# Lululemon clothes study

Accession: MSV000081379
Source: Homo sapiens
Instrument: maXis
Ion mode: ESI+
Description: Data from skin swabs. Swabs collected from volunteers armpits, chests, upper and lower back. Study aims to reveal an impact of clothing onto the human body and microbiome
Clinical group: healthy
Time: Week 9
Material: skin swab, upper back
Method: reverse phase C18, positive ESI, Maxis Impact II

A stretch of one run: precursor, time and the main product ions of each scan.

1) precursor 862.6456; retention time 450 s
M/Z | Intensity
---: | ---:
89.060 | 0.273
117.096 | 0.115
127.111 | 0.120
132.048 | 0.094
133.088 | 0.248
134.090 | 0.107
159.015 | 0.145
175.076 | 0.120
175.095 | 0.128
177.087 | 0.128
177.113 | 0.278
211.240 | 0.115
256.264 | 0.103
265.161 | 0.120
283.149 | 0.111
343.314 | 0.098
415.271 | 0.107
441.231 | 0.128
444.336 | 0.120
451.277 | 0.115
485.273 | 0.111
557.330 | 0.098
645.714 | 0.132
703.423 | 0.120
735.492 | 0.120
845.634 | 0.098
847.249 | 0.107
862.644 | 1.000

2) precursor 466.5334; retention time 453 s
M/Z | Intensity
---: | ---:
83.087 | 0.067
117.085 | 0.070
121.066 | 0.078
167.047 | 0.042
184.083 | 0.078
185.027 | 0.089
195.102 | 0.061
217.109 | 0.047
241.252 | 0.064
249.195 | 0.084
263.125 | 0.053
263.196 | 0.047
265.193 | 0.056
276.205 | 0.075
334.778 | 0.036
371.247 | 0.056
377.214 | 0.064
384.320 | 0.087
385.306 | 0.056
391.330 | 0.075
400.718 | 0.053
422.358 | 0.056
447.364 | 0.073
464.753 | 0.045
466.534 | 1.000

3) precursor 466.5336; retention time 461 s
M/Z | Intensity
---: | ---:
97.108 | 0.056
98.983 | 0.045
133.086 | 0.176
162.126 | 0.044
183.106 | 0.038
193.154 | 0.035
195.121 | 0.040
222.087 | 0.044
239.131 | 0.042
239.150 | 0.070
240.149 | 0.045
242.280 | 0.045
299.286 | 0.033
311.143 | 0.054
338.933 | 0.033
381.235 | 0.058
384.321 | 0.035
405.367 | 0.047
407.342 | 0.038
422.816 | 0.035
434.787 | 0.038
449.240 | 0.033
449.386 | 0.220
450.334 | 0.033
450.390 | 0.087
451.408 | 0.038
464.401 | 0.038
466.534 | 1.000

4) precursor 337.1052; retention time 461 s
M/Z | Intensity
---: | ---:
275.821 | 0.086
279.218 | 0.125
293.871 | 0.148
321.235 | 0.156
337.102 | 1.000

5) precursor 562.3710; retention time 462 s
M/Z | Intensity
---: | ---:
89.061 | 0.185
113.129 | 0.129
133.062 | 0.219
133.087 | 0.185
177.113 | 0.197
254.145 | 0.191
287.144 | 0.141
289.159 | 0.146
290.179 | 0.163
305.155 | 0.129
322.729 | 0.169
334.181 | 0.124
345.225 | 0.174
350.715 | 0.135
377.222 | 0.129
419.234 | 0.135
422.727 | 0.180
432.810 | 0.135
499.382 | 0.185
507.295 | 0.135
525.272 | 0.169
528.371 | 0.129
551.368 | 0.208
555.048 | 0.214
559.418 | 0.449
559.882 | 0.242
560.399 | 0.157
562.364 | 1.000

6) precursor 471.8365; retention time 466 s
M/Z | Intensity
---: | ---:
85.105 | 0.837
89.061 | 0.973
99.124 | 0.621
133.087 | 0.675
141.163 | 1.000
149.015 | 0.621
167.094 | 0.540
171.019 | 0.810
182.014 | 0.513
221.143 | 0.648
223.241 | 0.513
265.165 | 0.621
283.173 | 0.621
322.254 | 0.783
337.711 | 0.594
340.384 | 0.675
348.735 | 0.973
363.135 | 0.540
373.327 | 0.675
378.222 | 0.513
391.347 | 0.702
419.242 | 0.621
453.252 | 0.946
455.285 | 0.594
455.366 | 0.513
457.310 | 0.594

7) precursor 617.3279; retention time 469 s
M/Z | Intensity
---: | ---:
133.064 | 0.218
221.074 | 0.173
239.089 | 0.273
248.874 | 0.091
255.124 | 0.373
285.823 | 0.209
301.289 | 0.227
305.131 | 0.182
307.267 | 0.164
317.169 | 0.191
381.252 | 0.109
407.235 | 0.218
453.362 | 0.127
497.379 | 0.173
533.221 | 0.164
537.382 | 0.300
537.446 | 0.118
540.285 | 0.200
548.602 | 0.182
575.813 | 0.255
578.387 | 0.273
579.661 | 0.218
609.327 | 0.164
614.484 | 0.146
615.472 | 0.227
615.630 | 0.155
617.335 | 1.000

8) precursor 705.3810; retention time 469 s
M/Z | Intensity
---: | ---:
133.103 | 0.070
184.078 | 0.109
185.092 | 0.063
225.104 | 0.112
265.093 | 0.151
284.112 | 0.112
339.330 | 0.070
343.215 | 0.074
356.069 | 0.088
389.996 | 0.088
391.252 | 0.084
405.304 | 0.088
450.314 | 0.067
466.533 | 0.077
525.847 | 0.067
537.363 | 0.067
573.707 | 0.067
585.381 | 0.067
585.440 | 0.151
586.438 | 0.140
586.547 | 0.112
604.460 | 0.084
625.507 | 0.067
673.471 | 0.095
683.263 | 0.074
687.481 | 0.091
689.639 | 0.095
705.385 | 1.000

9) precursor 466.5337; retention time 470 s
M/Z | Intensity
---: | ---:
107.974 | 0.037
115.109 | 0.036
214.257 | 0.039
224.874 | 0.037
225.116 | 0.028
239.132 | 0.021
242.278 | 0.024
265.155 | 0.020
267.078 | 0.022
309.225 | 0.032
311.231 | 0.021
367.725 | 0.018
423.272 | 0.024
423.784 | 0.043
431.357 | 0.017
440.751 | 0.023
446.341 | 0.021
447.322 | 0.018
461.107 | 0.022
463.372 | 0.017
463.415 | 0.018
464.475 | 0.020
464.719 | 0.018
464.947 | 0.026
466.535 | 1.000

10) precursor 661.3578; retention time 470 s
M/Z | Intensity
---: | ---:
89.056 | 0.110
117.098 | 0.099
175.100 | 0.110
193.044 | 0.099
239.089 | 0.099
257.097 | 0.125
265.112 | 0.070
266.252 | 0.121
306.175 | 0.070
312.300 | 0.103
328.717 | 0.070
332.181 | 0.081
361.266 | 0.070
428.141 | 0.136
490.314 | 0.081
496.374 | 0.125
516.314 | 0.077
541.345 | 0.070
541.409 | 0.254
542.410 | 0.177
557.415 | 0.074
581.397 | 0.132
581.460 | 0.074
582.402 | 0.074
582.483 | 0.107
655.804 | 0.088
659.326 | 0.081
661.356 | 1.000

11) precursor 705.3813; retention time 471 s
M/Z | Intensity
---: | ---:
86.100 | 0.065
184.073 | 0.058
193.129 | 0.072
239.088 | 0.051
243.049 | 0.053
260.956 | 0.053
283.270 | 0.060
287.137 | 0.058
298.062 | 0.063
337.117 | 0.053
343.115 | 0.077
348.206 | 0.060
399.197 | 0.051
406.315 | 0.056
449.326 | 0.077
497.377 | 0.053
521.272 | 0.051
530.557 | 0.053
540.557 | 0.077
573.306 | 0.060
585.425 | 0.121
586.427 | 0.116
595.392 | 0.063
602.468 | 0.075
627.426 | 0.051
670.223 | 0.060
703.483 | 0.058
705.382 | 1.000

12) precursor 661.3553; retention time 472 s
M/Z | Intensity
---: | ---:
81.031 | 0.131
147.084 | 0.135
175.133 | 0.104
175.153 | 0.104
244.166 | 0.118
279.139 | 0.108
283.183 | 0.077
291.215 | 0.098
320.027 | 0.101
354.162 | 0.088
403.226 | 0.057
405.304 | 0.081
471.359 | 0.057
477.279 | 0.091
485.397 | 0.061
515.365 | 0.091
518.489 | 0.098
541.407 | 0.125
542.400 | 0.077
557.411 | 0.064
575.335 | 0.071
581.408 | 0.067
581.446 | 0.084
621.256 | 0.098
629.374 | 0.061
648.253 | 0.071
658.577 | 0.061
661.359 | 1.000

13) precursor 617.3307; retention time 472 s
M/Z | Intensity
---: | ---:
127.113 | 0.145
176.030 | 0.118
221.142 | 0.197
233.152 | 0.145
239.080 | 0.099
290.984 | 0.132
305.138 | 0.112
307.152 | 0.151
341.259 | 0.145
369.140 | 0.138
381.267 | 0.158
387.346 | 0.092
397.854 | 0.158
405.288 | 0.145
407.287 | 0.138
410.214 | 0.125
472.484 | 0.105
497.391 | 0.132
498.391 | 0.099
533.368 | 0.118
534.804 | 0.164
537.377 | 0.151
538.453 | 0.145
555.143 | 0.151
577.362 | 0.099
580.179 | 0.145
615.448 | 0.145
617.329 | 1.000

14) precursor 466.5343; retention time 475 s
M/Z | Intensity
---: | ---:
116.967 | 0.020
153.090 | 0.016
156.074 | 0.024
188.107 | 0.043
191.071 | 0.029
203.023 | 0.033
228.120 | 0.028
242.284 | 0.041
264.144 | 0.019
270.317 | 0.039
283.036 | 0.024
287.286 | 0.049
349.181 | 0.029
366.692 | 0.036
403.707 | 0.039
433.287 | 0.029
439.866 | 0.024
452.260 | 0.037
456.365 | 0.019
462.156 | 0.015
464.304 | 0.029
464.909 | 0.032
464.999 | 0.027
466.534 | 1.000

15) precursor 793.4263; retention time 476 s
M/Z | Intensity
---: | ---:
117.090 | 0.290
117.109 | 0.168
173.159 | 0.163
175.127 | 0.111
193.138 | 0.158
233.173 | 0.147
235.904 | 0.126
283.146 | 0.174
308.246 | 0.116
371.248 | 0.153
387.695 | 0.137
417.304 | 0.147
438.213 | 0.168
487.844 | 0.116
525.351 | 0.121
607.569 | 0.126
673.479 | 0.242
674.485 | 0.153
675.489 | 0.121
689.656 | 0.126
691.498 | 0.205
692.512 | 0.174
693.502 | 0.158
695.578 | 0.132
713.599 | 0.126
759.835 | 0.137
789.538 | 0.205
793.432 | 1.000

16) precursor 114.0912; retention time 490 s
M/Z | Intensity
---: | ---:
114.090 | 1.000

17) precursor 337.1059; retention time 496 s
M/Z | Intensity
---: | ---:
85.102 | 0.195
190.903 | 0.113
298.337 | 0.173
308.913 | 0.241
319.176 | 0.090
321.950 | 0.068
335.183 | 0.211
337.104 | 1.000

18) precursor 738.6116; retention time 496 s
M/Z | Intensity
---: | ---:
99.083 | 0.224
145.095 | 0.126
145.123 | 1.000
146.133 | 0.201
175.135 | 0.115
233.177 | 0.270
289.176 | 0.121
289.233 | 0.356
290.244 | 0.132
319.183 | 0.149
361.293 | 0.144
361.345 | 0.144
368.272 | 0.167
376.260 | 0.138
403.290 | 0.132
407.311 | 0.149
468.988 | 0.138
512.286 | 0.155
574.910 | 0.178
577.448 | 0.184
579.474 | 0.184
722.569 | 0.132
723.580 | 0.172
724.604 | 0.155
733.606 | 0.155
735.428 | 0.178
736.948 | 0.121
738.619 | 0.172

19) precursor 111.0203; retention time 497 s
M/Z | Intensity
---: | ---:
100.017 | 1.000
101.011 | 0.860
104.110 | 0.500

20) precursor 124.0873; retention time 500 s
M/Z | Intensity
---: | ---:
84.065 | 0.094
124.088 | 1.000

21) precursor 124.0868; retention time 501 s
M/Z | Intensity
---: | ---:
123.095 | 0.108
124.032 | 0.108
124.086 | 1.000

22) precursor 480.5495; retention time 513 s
M/Z | Intensity
---: | ---:
86.106 | 0.116
191.175 | 0.184
254.280 | 0.129
267.237 | 0.150
313.138 | 0.156
359.255 | 0.095
433.767 | 0.095
466.361 | 0.163
469.117 | 0.116
477.300 | 0.143
480.549 | 1.000

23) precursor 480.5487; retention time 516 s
M/Z | Intensity
---: | ---:
216.162 | 0.189
228.258 | 0.174
242.286 | 0.159
255.261 | 0.121
262.906 | 0.151
270.306 | 0.091
311.126 | 0.182
315.154 | 0.182
316.881 | 0.083
341.177 | 0.121
369.151 | 0.220
427.091 | 0.129
436.909 | 0.144
440.684 | 0.159
444.711 | 0.106
455.735 | 0.212
462.858 | 0.129
475.740 | 0.129
480.552 | 1.000

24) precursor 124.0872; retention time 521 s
M/Z | Intensity
---: | ---:
123.090 | 0.169
123.108 | 0.061
124.035 | 0.064
124.087 | 1.000

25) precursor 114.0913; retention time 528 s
M/Z | Intensity
---: | ---:
85.694 | 0.037
114.091 | 1.000

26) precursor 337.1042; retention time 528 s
M/Z | Intensity
---: | ---:
215.057 | 0.145
217.849 | 0.058
275.164 | 0.121
303.303 | 0.116
335.190 | 0.173
335.229 | 0.133
337.104 | 1.000

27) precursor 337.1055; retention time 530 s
M/Z | Intensity
---: | ---:
125.127 | 0.093
208.913 | 0.089
221.150 | 0.100
288.134 | 0.089
302.946 | 0.093
303.307 | 0.057
335.191 | 0.068
337.103 | 1.000

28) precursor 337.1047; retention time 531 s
M/Z | Intensity
---: | ---:
170.116 | 0.090
199.106 | 0.090
208.890 | 0.106
250.079 | 0.045
268.825 | 0.073
281.199 | 0.094
310.132 | 0.090
318.884 | 0.057
319.293 | 0.139
335.190 | 0.061
337.105 | 1.000

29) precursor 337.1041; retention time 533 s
M/Z | Intensity
---: | ---:
130.065 | 1.000
256.258 | 0.393
274.959 | 0.679
319.286 | 0.643
335.179 | 0.536
335.206 | 1.000

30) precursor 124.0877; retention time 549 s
M/Z | Intensity
---: | ---:
97.102 | 0.060
124.088 | 1.000

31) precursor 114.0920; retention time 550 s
M/Z | Intensity
---: | ---:
113.101 | 0.162
114.091 | 1.000
114.136 | 0.100

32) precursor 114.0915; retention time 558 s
M/Z | Intensity
---: | ---:
86.059 | 0.216
114.090 | 1.000

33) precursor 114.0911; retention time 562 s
M/Z | Intensity
---: | ---:
97.065 | 0.093
114.092 | 1.000

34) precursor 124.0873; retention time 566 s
M/Z | Intensity
---: | ---:
123.097 | 0.113
123.958 | 0.042
124.039 | 0.038
124.087 | 1.000

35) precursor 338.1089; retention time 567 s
M/Z | Intensity
---: | ---:
262.212 | 0.454
271.076 | 0.485
300.819 | 0.758
336.073 | 0.394
338.108 | 1.000

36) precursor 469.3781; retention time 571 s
M/Z | Intensity
---: | ---:
134.965 | 0.216
171.065 | 0.144
174.163 | 0.072
182.061 | 0.194
188.923 | 0.166
267.119 | 0.137
284.813 | 0.209
287.167 | 0.130
400.737 | 0.230
402.969 | 0.245
427.307 | 0.122
466.531 | 0.173
466.961 | 0.151
467.267 | 0.194
469.377 | 1.000

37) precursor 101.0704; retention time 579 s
M/Z | Intensity
---: | ---:
101.073 | 1.000

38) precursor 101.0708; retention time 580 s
M/Z | Intensity
---: | ---:
87.603 | 0.194
89.289 | 0.121
101.073 | 1.000

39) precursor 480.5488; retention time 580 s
M/Z | Intensity
---: | ---:
82.944 | 0.109
142.899 | 0.082
215.168 | 0.127
233.171 | 0.082
265.132 | 0.123
276.143 | 0.059
283.029 | 0.132
297.087 | 0.086
437.272 | 0.068
465.343 | 0.105
477.580 | 0.073
478.564 | 0.146
480.551 | 1.000

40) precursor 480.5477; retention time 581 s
M/Z | Intensity
---: | ---:
184.886 | 0.104
197.004 | 0.088
225.849 | 0.076
236.117 | 0.161
242.283 | 0.112
253.105 | 0.040
256.299 | 0.084
258.312 | 0.112
287.175 | 0.088
298.850 | 0.064
337.103 | 0.092
368.180 | 0.088
466.348 | 0.088
480.549 | 1.000

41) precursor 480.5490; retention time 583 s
M/Z | Intensity
---: | ---:
99.033 | 0.111
137.079 | 0.107
155.144 | 0.138
244.243 | 0.107
253.102 | 0.107
284.330 | 0.089
317.211 | 0.098
386.214 | 0.107
447.280 | 0.093
478.999 | 0.107
480.550 | 1.000

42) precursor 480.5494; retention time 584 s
M/Z | Intensity
---: | ---:
207.031 | 0.035
221.055 | 0.072
225.109 | 0.043
237.226 | 0.055
254.288 | 0.055
279.198 | 0.092
316.838 | 0.061
363.247 | 0.035
365.087 | 0.058
414.042 | 0.055
477.779 | 0.049
480.552 | 1.000

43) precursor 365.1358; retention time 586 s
M/Z | Intensity
---: | ---:
80.946 | 0.161
82.944 | 0.226
94.038 | 0.155
151.100 | 0.142
196.867 | 0.123
240.226 | 0.161
250.860 | 0.168
271.010 | 0.123
294.913 | 0.142
309.179 | 0.174
327.828 | 0.090
348.328 | 0.123
363.179 | 0.168
363.212 | 0.252
365.137 | 1.000

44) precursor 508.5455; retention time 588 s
M/Z | Intensity
---: | ---:
142.934 | 0.150
180.978 | 0.117
213.057 | 0.167
213.133 | 0.050
217.082 | 0.133
225.115 | 0.128
256.262 | 0.283
268.302 | 0.156
270.305 | 0.167
282.278 | 0.094
283.148 | 0.078
284.292 | 0.094
284.813 | 0.078
311.170 | 0.172
312.320 | 0.106
316.972 | 0.100
318.805 | 0.094
357.041 | 0.117
367.205 | 0.150
393.175 | 0.122
393.234 | 0.150
461.897 | 0.089
469.379 | 0.094
477.473 | 0.144
505.975 | 0.089
506.535 | 0.161
506.551 | 0.089
508.545 | 1.000

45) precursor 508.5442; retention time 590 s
M/Z | Intensity
---: | ---:
142.940 | 0.228
170.995 | 0.075
225.022 | 0.118
229.110 | 0.092
241.276 | 0.092
256.263 | 0.101
257.265 | 0.101
261.113 | 0.088
280.844 | 0.061
283.168 | 0.096
307.147 | 0.096
309.157 | 0.114
335.666 | 0.026
338.833 | 0.061
407.024 | 0.066
444.810 | 0.123
455.206 | 0.026
460.046 | 0.075
465.525 | 0.057
490.798 | 0.048
493.506 | 0.061
505.335 | 0.118
505.519 | 0.088
506.517 | 0.105
506.549 | 0.070
508.540 | 1.000

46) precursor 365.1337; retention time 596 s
M/Z | Intensity
---: | ---:
82.951 | 0.128
208.887 | 0.189
217.132 | 0.095
220.940 | 0.135
226.956 | 0.365
231.168 | 0.155
232.107 | 0.223
242.104 | 0.236
251.126 | 0.176
329.071 | 0.128
348.321 | 0.095
349.262 | 0.081
362.379 | 0.081
363.222 | 0.122
365.138 | 1.000

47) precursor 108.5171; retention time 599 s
M/Z | Intensity
---: | ---:
87.004 | 0.336
88.004 | 0.298
88.021 | 0.344
89.006 | 0.328
90.949 | 0.252
96.014 | 0.275
97.010 | 0.947
98.013 | 0.901
98.125 | 0.260
98.963 | 0.305
99.017 | 0.290
99.988 | 0.221
101.012 | 0.206
106.016 | 1.000
107.016 | 0.267

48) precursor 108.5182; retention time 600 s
M/Z | Intensity
---: | ---:
74.941 | 0.319
83.935 | 0.278
89.007 | 0.611
89.938 | 0.389
89.965 | 0.431
90.949 | 0.347
95.992 | 0.486
96.008 | 0.486
97.011 | 1.000
98.014 | 0.500
98.957 | 0.375
100.006 | 0.556
101.108 | 0.153
106.012 | 0.458

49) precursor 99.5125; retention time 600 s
M/Z | Intensity
---: | ---:
78.998 | 0.323
79.019 | 0.661
87.004 | 0.564
88.002 | 0.709
89.001 | 1.000
89.031 | 0.419
90.949 | 0.387
91.004 | 0.532
92.006 | 0.564
97.012 | 1.000
97.030 | 0.597
97.953 | 0.564
98.004 | 0.548
